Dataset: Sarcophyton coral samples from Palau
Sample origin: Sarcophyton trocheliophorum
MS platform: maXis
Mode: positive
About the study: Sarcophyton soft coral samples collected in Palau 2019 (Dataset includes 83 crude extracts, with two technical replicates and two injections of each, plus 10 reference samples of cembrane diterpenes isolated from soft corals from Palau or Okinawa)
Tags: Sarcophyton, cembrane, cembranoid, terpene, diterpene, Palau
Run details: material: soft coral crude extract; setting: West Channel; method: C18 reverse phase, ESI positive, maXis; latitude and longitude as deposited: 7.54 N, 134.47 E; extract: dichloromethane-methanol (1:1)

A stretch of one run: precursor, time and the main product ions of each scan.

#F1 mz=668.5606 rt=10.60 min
**major** 668.5575
**minor** 141.0273; 147.9890; 289.1657; 385.2309; 560.4933; 665.4100; 665.5312; 665.5976; 666.5463

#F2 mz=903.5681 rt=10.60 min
**major** 537.2471; 538.2540; 565.2433; 607.2547; 625.2653; 626.2680; 885.5566; 886.5565; 903.5659
**minor** 503.2395

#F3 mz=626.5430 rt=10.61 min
**major** 560.4973; 624.5174; 626.5458
**minor** 99.0115; 369.2325; 371.2478; 561.4999; 565.4604; 623.0300; 623.4615

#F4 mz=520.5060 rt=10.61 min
**major** 252.2536; 264.2550; 265.2578; 282.2720; 517.4018
**minor** 223.0773; 262.2413; 267.1579; 517.3281; 518.3018

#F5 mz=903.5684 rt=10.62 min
**major** 537.2463; 538.2542; 565.2448; 566.2468; 607.2546; 625.2651; 626.2675; 885.5560; 886.5661; 903.5687

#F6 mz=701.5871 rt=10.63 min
**major** 83.0504; 97.0695; 147.0895; 149.1094; 175.1267; 255.1941; 311.2640; 319.1752; 409.3751; 699.5508

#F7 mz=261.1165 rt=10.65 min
**major** 261.1162
**minor** 93.0390; 105.0378; 119.0558; 123.0886; 145.0748; 205.1024; 259.1135

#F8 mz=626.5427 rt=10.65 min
**major** 624.5204; 626.5483
**minor** 84.9944; 99.0124; 309.2066; 367.2155; 369.2301; 565.4543; 623.0289; 623.4657

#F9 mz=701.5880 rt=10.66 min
**major** 83.0507; 97.0687; 109.0705; 147.0927; 161.1082; 187.1286; 255.1970; 311.2603; 319.1787; 409.3758

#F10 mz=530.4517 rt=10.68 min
**major** 274.1993; 275.2031; 530.4520
**minor** 123.0147; 191.1568; 276.2130; 283.2468; 527.2870; 527.4052; 528.4197

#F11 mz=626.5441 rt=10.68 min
**major** 626.5449
**minor** 84.9934; 99.0123; 367.2694; 369.2279; 565.4562; 623.0346; 623.4596; 623.5262; 624.5223

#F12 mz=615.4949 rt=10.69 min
**major** 613.4719; 615.4940
**minor** 237.0924; 341.1978; 357.2299; 612.4539; 612.5126; 612.5765; 613.3446; 613.3836

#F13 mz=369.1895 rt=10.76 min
**major** 237.0938; 369.1923
**minor** 183.0394; 195.0473; 209.0619; 223.0766; 235.1150; 311.1805; 367.1610; 367.1999

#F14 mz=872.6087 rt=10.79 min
**major** 104.0760; 591.2600; 869.5627; 870.5642; 872.6083
**minor** 132.0745; 544.3663; 592.2624; 593.2726; 594.2651

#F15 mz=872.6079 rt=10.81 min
**major** 591.2595; 869.5620; 870.5663; 872.6077
**minor** 104.0758; 132.0744; 533.2503; 592.2623; 593.2702; 594.2734

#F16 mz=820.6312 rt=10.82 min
**major** 820.6305
**minor** 184.0521; 496.3175; 759.5325; 760.5397; 817.6038; 818.6171

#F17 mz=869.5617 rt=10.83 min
**major** 104.0756; 591.2585; 592.2635; 593.2728; 869.5620
**minor** 132.0744; 533.2558; 544.3661; 594.2766; 867.6347

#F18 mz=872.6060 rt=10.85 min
**major** 104.0763; 533.2537; 591.2597; 592.2651; 593.2733; 594.2764; 869.5615; 870.5652; 872.6019
**minor** 534.2568

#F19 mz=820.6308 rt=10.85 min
**major** 820.6302
**minor** 165.0687; 184.0537; 339.2672; 490.1938; 635.5447; 759.5342; 760.5386; 817.6074; 818.6088

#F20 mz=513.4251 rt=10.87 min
**major** 256.2497; 513.4240
**minor** 123.0154; 197.0570; 223.0755; 237.0920; 257.2495; 283.2509; 284.2556; 356.3805

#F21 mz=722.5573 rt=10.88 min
**major** 104.0759; 722.5591
**minor** 132.0753; 142.0579; 165.0695; 586.5189; 685.4363; 719.5660; 720.5369; 720.6071

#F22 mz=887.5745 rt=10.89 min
**major** 591.2587; 592.2623; 609.2703; 610.2742; 887.5728
**minor** 531.2366; 559.2317; 593.2660; 608.2660; 869.5613

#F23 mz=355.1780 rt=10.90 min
**major** 355.1784
**minor** 123.0146; 223.0772; 267.1064; 339.1477; 353.1612; 353.2006

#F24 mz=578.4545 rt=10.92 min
**major** 196.0745; 578.4543
**minor** 123.0127; 197.0787; 210.0909; 295.1389; 513.4350; 575.4106; 575.4942; 576.5014

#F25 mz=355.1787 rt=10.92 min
**major** 355.1776
**minor** 123.0185; 123.0531; 163.0525; 165.0307; 181.0624; 195.0808; 223.0777; 295.1400; 353.1857

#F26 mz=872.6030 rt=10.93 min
**major** 104.0758; 872.6081
**minor** 132.0731; 533.2546; 591.2569; 592.2682; 593.2763; 869.5663; 869.6631; 870.5650

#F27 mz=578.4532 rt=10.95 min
**major** 196.0744; 578.4531
**minor** 137.1063; 197.0768; 575.4201; 575.5035; 576.4115

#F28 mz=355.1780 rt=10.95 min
**major** 355.1781
**minor** 123.0142; 123.0520; 147.0717; 184.8696; 223.0804; 239.0715; 295.1389; 353.1553; 353.1927

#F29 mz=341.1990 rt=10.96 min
**major** 339.1797; 341.1972
**minor** 167.1121; 183.0394; 209.0590; 209.1122; 339.1336

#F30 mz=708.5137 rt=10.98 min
**major** 495.2647; 496.2675; 551.3264; 552.3314; 607.3889; 608.3926; 663.4538; 664.4568
**minor** 439.2000; 665.4615

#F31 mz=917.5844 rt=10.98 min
**major** 579.2603; 580.2644; 607.2545; 639.2809; 640.2843; 885.5567; 886.5627; 917.5829
**minor** 608.2545; 887.5631

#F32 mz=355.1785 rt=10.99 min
**major** 355.1790
**minor** 124.9941; 223.0686; 254.1280; 281.0937; 353.1094; 353.1552

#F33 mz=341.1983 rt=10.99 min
**major** 339.1822; 341.1981
**minor** 121.0752; 124.9947; 166.0366; 209.0606; 297.3283; 327.1483; 339.1266

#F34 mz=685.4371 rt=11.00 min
**major** 685.4368

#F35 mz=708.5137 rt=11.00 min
**major** 495.2625; 496.2663; 551.3275; 552.3303; 607.3903; 608.3950; 663.4538; 664.4578
**minor** 439.1981; 609.3974

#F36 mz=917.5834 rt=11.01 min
**major** 579.2594; 580.2643; 593.2382; 607.2563; 639.2822; 640.2854; 643.2786; 885.5557; 886.5609; 917.5820

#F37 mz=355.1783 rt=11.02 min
**major** 355.1797
**minor** 111.0493; 137.0945; 179.0845; 181.0613; 265.0887; 267.1471; 293.1569; 295.1348; 353.1524

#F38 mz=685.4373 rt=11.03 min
**major** 685.4370

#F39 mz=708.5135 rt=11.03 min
**major** 495.2625; 496.2650; 551.3268; 552.3303; 607.3904; 608.3942; 663.4544; 664.4571
**minor** 439.1978; 609.3970

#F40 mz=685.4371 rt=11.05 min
**major** 685.4369

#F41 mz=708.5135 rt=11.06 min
**major** 495.2629; 496.2665; 551.3273; 552.3306; 607.3907; 608.3940; 663.4548; 664.4579
**minor** 439.1986; 665.4610

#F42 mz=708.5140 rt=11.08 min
**major** 495.2619; 496.2683; 551.3268; 552.3311; 607.3918; 608.3957; 663.4538; 664.4553
**minor** 439.1980; 665.4631

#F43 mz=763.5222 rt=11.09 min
**major** 101.0395; 102.0960; 196.0740; 760.6464; 761.6439
**minor** 97.0442; 102.0422; 359.2079; 707.4798; 763.5161

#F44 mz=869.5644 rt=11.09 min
**major** 104.0760; 591.2592; 592.2643; 867.6569; 869.5606
**minor** 132.0740; 544.3644; 593.2696; 811.4689; 866.6619

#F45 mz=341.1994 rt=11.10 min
**major** 339.1808; 341.1980
**minor** 123.0506; 183.0393; 187.1305; 204.0412; 209.0554; 211.0757

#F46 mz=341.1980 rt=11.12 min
**major** 209.0567; 339.1814; 341.1985
**minor** 113.0313; 123.0123; 124.9913; 155.1185; 158.0720; 181.0617; 339.1338

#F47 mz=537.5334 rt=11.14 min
**major** 282.2660; 283.2690; 299.2921
**minor** 181.0626; 281.2807; 284.2766; 300.2982; 535.2517; 535.3161; 537.5276

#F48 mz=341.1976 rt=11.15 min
**major** 339.1774; 341.1977
**minor** 123.0545; 183.0365; 209.0547; 237.0936

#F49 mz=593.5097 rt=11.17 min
**major** 310.2989; 337.2617; 593.5116
**minor** 210.0905; 311.3025; 327.3265; 338.2630; 591.3130; 591.4108; 591.5042

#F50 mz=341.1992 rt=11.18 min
**major** 339.1750; 341.1982
**minor** 121.0351; 123.0117; 139.0494; 143.0592; 183.0394; 280.2499; 293.1168

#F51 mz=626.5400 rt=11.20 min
**major** 626.5454
**minor** 84.9938; 99.0121; 144.0753; 209.1703; 300.2220; 309.1989; 311.2101; 623.0313; 624.5259

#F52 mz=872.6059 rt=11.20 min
**major** 872.6072
**minor** 104.0765; 132.0747; 533.2532; 592.2686; 593.2773; 594.2802; 869.5629; 869.7339; 870.6843

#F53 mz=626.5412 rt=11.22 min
**major** 626.5441
**minor** 84.9943; 99.0123; 237.0947; 271.2513; 311.2105; 623.0312; 623.3685; 624.0256; 624.5232

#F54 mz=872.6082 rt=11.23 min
**major** 104.0758; 872.6062
**minor** 132.0745; 533.2553; 544.3674; 592.2645; 593.2750; 594.2729; 869.6490; 870.5670

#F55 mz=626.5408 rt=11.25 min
**major** 626.5440
**minor** 84.9946; 99.0123; 209.1723; 297.1931; 311.2085; 323.1419; 623.0278; 623.4990; 624.5234

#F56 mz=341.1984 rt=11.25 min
**major** 209.0598; 341.1976
**minor** 123.0120; 147.0556; 339.1349; 339.1815

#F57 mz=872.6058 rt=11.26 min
**major** 593.2773; 872.6053
**minor** 104.0759; 132.0747; 533.2557; 592.2695; 594.2775; 868.6759; 869.6605; 870.6287

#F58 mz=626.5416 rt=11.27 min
**major** 626.5440
**minor** 84.9943; 99.0126; 156.0783; 174.1015; 311.2115; 368.2453; 623.0315; 623.2604; 624.5131

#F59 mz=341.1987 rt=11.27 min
**major** 341.1989
**minor** 99.0133; 123.0137; 155.1184; 163.0982; 183.0379; 209.0564; 251.1072; 339.1389; 339.1815

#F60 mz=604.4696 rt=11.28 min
**major** 196.0742; 604.4692
**minor** 197.0780; 222.0943; 601.5131; 602.4910

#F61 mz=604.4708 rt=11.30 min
**major** 196.0746; 604.4691
**minor** 197.0780; 198.0828; 222.0919; 223.0942; 601.4652; 601.5247; 602.4862

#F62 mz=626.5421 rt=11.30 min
**major** 626.5461
**minor** 84.9945; 99.0120; 174.0918; 237.0932; 297.1913; 311.2086; 323.1323; 623.0349; 624.5259

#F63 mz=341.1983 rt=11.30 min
**major** 341.1991
**minor** 159.0958; 165.0303; 183.0419; 209.0610; 253.1185; 279.1089; 281.1187; 296.3184; 339.1830

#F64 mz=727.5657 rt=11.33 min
**major** 319.1772; 685.4379; 686.4416; 727.5657
**minor** 320.1810; 321.1832; 588.5352; 687.4499; 724.5689; 725.5708

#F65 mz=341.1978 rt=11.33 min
**major** 339.1785; 341.1988
**minor** 123.0862; 135.0905; 177.1060; 183.0410; 209.0576; 281.1246; 297.3237; 339.1357

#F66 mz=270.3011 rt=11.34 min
**major** 186.1994; 270.3008
**minor** 83.0496; 114.0978; 128.1145; 157.0752; 187.2029; 226.2353; 254.2293; 268.2507

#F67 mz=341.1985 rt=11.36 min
**major** 339.1830; 341.1984
**minor** 97.0681; 181.0639; 197.0598; 203.0472; 209.0581; 251.7921; 253.1273; 297.3185

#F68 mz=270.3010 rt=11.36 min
**major** 186.2014; 270.3007
**minor** 69.0324; 102.0950; 184.1844; 187.2032; 226.2358; 227.2393; 268.1413; 268.2480

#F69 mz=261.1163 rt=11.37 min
**major** 161.1096; 261.1151
**minor** 77.0029; 162.0794; 174.1246; 189.0726

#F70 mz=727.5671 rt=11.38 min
**major** 319.1769; 685.4367; 686.4426; 727.5664
**minor** 104.0753; 320.1796; 349.1858; 724.5805; 725.5645; 725.6204

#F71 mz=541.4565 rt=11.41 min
**major** 541.4586
**minor** 181.0620; 235.1133; 237.0898; 256.2469; 283.2654; 295.1434; 300.3107; 311.2794; 539.2859

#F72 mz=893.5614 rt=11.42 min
**major** 539.2397; 540.2427; 615.2571; 893.5628
**minor** 538.2322; 541.2457; 583.2273; 614.2477; 616.2592; 835.5178

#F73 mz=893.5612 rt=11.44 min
**major** 539.2401; 540.2421; 615.2585; 893.5613
**minor** 541.2465; 583.2352; 614.2537; 616.2615; 617.2672; 835.5204

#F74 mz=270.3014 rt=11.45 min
**major** 186.2013; 226.2368; 270.3015
**minor** 102.0968; 111.0867; 158.1666; 187.2039; 204.0386; 213.0903; 268.2494

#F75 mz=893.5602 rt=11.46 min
**major** 539.2409; 540.2430; 615.2587; 893.5617
**minor** 541.2440; 583.2315; 614.2466; 616.2609; 617.2639; 835.5099

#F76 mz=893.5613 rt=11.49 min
**major** 539.2402; 540.2435; 615.2593; 893.5614
**minor** 538.2306; 541.2462; 542.2479; 583.2322; 614.2516; 616.2607

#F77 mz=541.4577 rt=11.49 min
**major** 541.4585
**minor** 207.0826; 235.1180; 237.0958; 256.2491; 267.1077; 282.2627; 283.2644; 295.1401; 539.2845

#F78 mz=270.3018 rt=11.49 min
**major** 186.2015; 270.3013
**minor** 102.0960; 123.0907; 154.1417; 184.1828; 187.2005; 226.2347; 268.2476

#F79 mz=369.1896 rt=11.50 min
**major** 97.0318; 163.0502; 181.0607; 183.0387; 195.0829; 197.0596; 223.0737; 295.1407; 337.1608; 367.1627

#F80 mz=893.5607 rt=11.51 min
**major** 539.2403; 540.2437; 615.2576; 893.5613
**minor** 541.2454; 542.2495; 583.2281; 614.2509; 616.2610; 617.2666

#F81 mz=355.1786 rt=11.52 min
**major** 355.1774
**minor** 97.0296; 103.0452; 181.0606; 223.0761; 267.1130; 293.1965; 295.1399; 353.1507; 353.1907

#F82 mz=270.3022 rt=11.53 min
**major** 186.2013; 270.3016
**minor** 83.0523; 86.0614; 102.0954; 105.0400; 226.2352; 227.2334; 230.1252; 268.2475

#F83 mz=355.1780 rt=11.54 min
**major** 355.1776
**minor** 179.0798; 181.0641; 183.0376; 223.0761; 265.1272; 295.1381; 315.1912; 353.1555

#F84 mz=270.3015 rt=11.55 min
**major** 186.2009; 270.3006
**minor** 69.0321; 102.0976; 109.0743; 121.0712; 145.0745; 187.2064; 226.2363; 268.2453

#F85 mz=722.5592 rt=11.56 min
**major** 104.0753; 685.4367; 722.5573
**minor** 132.0740; 165.0678; 196.0729; 686.4455; 719.4574; 719.5688; 720.5651

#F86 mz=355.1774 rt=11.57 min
**major** 355.1795
**minor** 123.0145; 209.0609; 223.0756; 237.0929; 253.1297; 295.1402; 353.1775

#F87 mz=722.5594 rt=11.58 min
**major** 104.0763; 685.4366; 722.5583
**minor** 132.0746; 305.1217; 345.1553; 686.4410; 719.5570; 720.4866; 720.5648

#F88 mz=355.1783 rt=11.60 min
**major** 355.1764
**minor** 95.0524; 110.0736; 179.0840; 209.0594; 223.0733; 267.1595; 295.1349; 353.1617; 353.2199

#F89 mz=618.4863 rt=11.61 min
**major** 210.0915; 615.5762; 618.4865
**minor** 123.0141; 211.0950; 359.2153; 540.0051; 615.4525; 615.4904; 616.5864

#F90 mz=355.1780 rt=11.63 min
**major** 355.1772
**minor** 123.0127; 151.0486; 163.0501; 181.0618; 193.0686; 300.3103; 301.3237; 339.1860; 353.1682

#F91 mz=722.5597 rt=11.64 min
**major** 104.0762; 685.4355; 719.5470; 722.5587
**minor** 132.0739; 178.0847; 463.3025; 590.5533; 686.4492; 720.5530

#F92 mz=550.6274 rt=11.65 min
**major** 550.6265
**minor** 181.0622; 193.0628; 207.0843; 235.1126; 296.3215; 298.3333; 351.1652; 493.2468; 547.3796

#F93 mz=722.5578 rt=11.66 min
**major** 104.0760; 685.4356; 719.5496; 720.5469; 722.5579
**minor** 132.0737; 178.0838; 463.3008; 551.5104; 590.5525

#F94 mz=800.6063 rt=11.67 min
**major** 800.6050
**minor** 104.0761; 132.0762; 184.0508; 338.1748; 355.1774; 797.5288; 797.6247; 797.6859; 798.5848

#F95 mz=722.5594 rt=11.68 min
**major** 104.0760; 685.4421; 719.5454; 722.5588
**minor** 132.0747; 463.2993; 466.3042; 590.5467; 686.4401; 720.5399

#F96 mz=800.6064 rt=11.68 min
**major** 104.0766; 800.6077
**minor** 132.0752; 178.0848; 184.0510; 737.4973; 797.5185; 797.6382; 798.5881; 798.6490

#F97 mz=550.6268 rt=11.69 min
**major** 550.6262
**minor** 169.0286; 181.0612; 193.0661; 235.1167; 284.2873; 298.3328; 299.3408; 321.1578; 548.3986

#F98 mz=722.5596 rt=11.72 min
**major** 104.0758; 685.4379; 722.5602
**minor** 132.0746; 178.0859; 237.0983; 686.4485; 719.5756; 720.4643; 720.5689

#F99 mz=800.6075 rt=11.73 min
**major** 104.0756; 800.6068
**minor** 132.0747; 133.0783; 184.0505; 338.1734; 738.5043; 797.5356; 797.6426; 798.5854

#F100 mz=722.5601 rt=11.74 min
**major** 104.0754; 685.4376; 722.5620
**minor** 132.0758; 181.0600; 349.1841; 665.4673; 686.4425; 719.5847; 720.5889
